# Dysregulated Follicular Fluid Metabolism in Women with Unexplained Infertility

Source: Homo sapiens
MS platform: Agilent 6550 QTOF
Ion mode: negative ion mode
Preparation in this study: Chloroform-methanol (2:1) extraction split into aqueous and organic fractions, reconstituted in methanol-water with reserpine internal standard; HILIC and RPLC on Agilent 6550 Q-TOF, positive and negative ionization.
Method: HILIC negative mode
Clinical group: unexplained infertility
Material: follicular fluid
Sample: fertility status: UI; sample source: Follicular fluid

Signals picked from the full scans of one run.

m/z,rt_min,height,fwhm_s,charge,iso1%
655.4304,17.33,6.6e2,15,-,-
221.0798,17.33,6.2e2,15,-,-
323.0699,17.33,6.0e2,40,-,-
573.2730,17.33,5.9e2,11,-,-
404.1315,17.33,5.9e2,18,-,-
304.0567,17.38,1.4e3,49,-,-
246.0522,17.38,1.3e3,220,-,-
193.0490,17.38,1.3e3,97,-,-
362.1278,17.38,1.0e3,16,-,-
433.1670,17.38,9.0e2,73,-,-
283.1045,17.38,8.9e2,17,-,-
370.1153,17.38,7.5e2,21,-,-
250.0689,17.38,5.9e2,28,-,-
424.0882,17.38,5.8e2,38,-,-
335.1203,17.38,5.7e2,22,-,-
314.0226,17.38,4.9e2,21,-,-
374.0805,17.44,1.4e3,111,-,-
387.0945,17.44,9.1e2,200,-,-
801.5900,17.44,8.6e2,14,-,-
501.1712,17.44,7.6e2,93,-,-
268.0806,17.44,6.4e2,15,-,-
137.0268,17.44,6.0e2,40,-,-
132.9919,17.44,5.9e2,36,-,-
333.1006,17.48,1.4e3,51,-,-
220.0583,17.48,8.3e2,39,-,-
758.6641,17.48,6.4e2,14,-,-
367.0433,17.48,5.9e2,19,-,-
756.6551,17.48,5.2e2,12,-,-
292.0981,17.48,5.1e2,16,-,-
831.1441,17.48,5.0e2,13,-,-
310.9857,17.50,1.5e3,19,-,-
386.1437,17.50,1.1e3,42,-,-
318.0553,17.50,7.2e2,50,-,-
528.2177,17.50,6.9e2,60,-,-
829.1196,17.50,6.1e2,82,-,-
682.0982,17.50,5.4e2,39,-,-
774.1435,17.56,9.8e2,88,-,-
171.0157,17.56,9.2e2,23,-,-
375.2685,17.61,9.4e2,21,-,-
209.9298,17.61,6.7e2,14,-,-
711.0948,17.65,7.9e2,119,-,-
156.9402,17.65,7.8e2,17,-,-
235.9158,17.65,7.6e2,7,-,-
665.0886,17.65,4.0e2,10,-,-
268.8958,17.67,1.1e3,18,-,-
724.0730,17.67,9.2e2,163,-,-
364.8831,17.67,7.3e2,17,-,-
294.8837,17.67,6.9e2,8,-,-
356.9885,17.67,6.8e2,26,-,-
270.0357,17.67,6.4e2,46,-,-
370.8629,17.67,5.3e2,13,-,-
837.0118,17.67,4.8e2,8,-,-
342.0199,17.68,1.0e3,89,-,-
274.8758,17.68,1.0e3,17,-,-
547.0696,17.68,9.2e2,56,-,-
310.8958,17.68,7.4e2,21,-,-
138.8555,17.68,4.6e2,18,-,-
516.0569,17.68,3.8e2,15,-,-
198.9498,17.74,1.3e3,36,-,-
272.8782,17.74,7.7e2,16,-,-
841.0135,17.74,6.4e2,25,-,-
791.0080,17.74,6.1e2,13,-,-
745.0293,17.74,5.7e2,20,-,-
835.0165,17.74,5.6e2,14,-,-
375.0915,17.74,5.3e2,33,-,-
605.0002,17.74,4.6e2,17,-,-
323.0245,17.78,8.1e2,55,-,-
473.1599,17.78,8.1e2,16,-,-
153.0162,17.78,7.9e2,135,-,-
815.0270,17.78,6.8e2,22,-,-
849.0095,17.78,6.7e2,24,-,-
927.0214,17.78,5.7e2,17,-,-
173.0787,17.78,5.4e2,11,-,-
572.0630,17.78,4.9e2,26,-,-
125.9429,17.82,9.1e2,71,-,-
389.1049,17.82,8.3e2,13,-,-
693.0078,17.82,6.6e2,43,-,-
923.0227,17.82,5.6e2,23,-,-
981.0077,17.82,5.6e2,21,-,-
779.0100,17.82,5.5e2,24,-,-
873.0000,17.82,5.5e2,13,-,-
756.1323,17.82,4.8e2,50,-,-
544.1981,17.82,4.7e2,16,-,-
841.1301,17.84,1.3e3,185,-,-
330.0840,17.84,1.0e3,24,-,-
123.9461,17.84,9.6e2,99,-,-
515.0569,17.84,7.9e2,26,-,-
114.9312,17.84,6.8e2,44,-,-
372.1052,17.84,6.4e2,25,-,-
757.0120,17.84,6.1e2,16,-,-
328.0280,17.84,6.1e2,19,-,-
919.0211,17.84,6.0e2,22,-,-
340.0366,17.84,5.9e2,23,-,-
895.0274,17.84,5.5e2,27,-,-
556.2117,17.84,5.3e2,18,-,-
695.0240,17.84,4.6e2,12,-,-
548.0726,17.84,3.8e2,23,-,-
837.0022,17.86,7.5e2,47,-,-
835.0031,17.86,5.9e2,15,-,-
332.0815,17.86,5.8e2,21,-,-
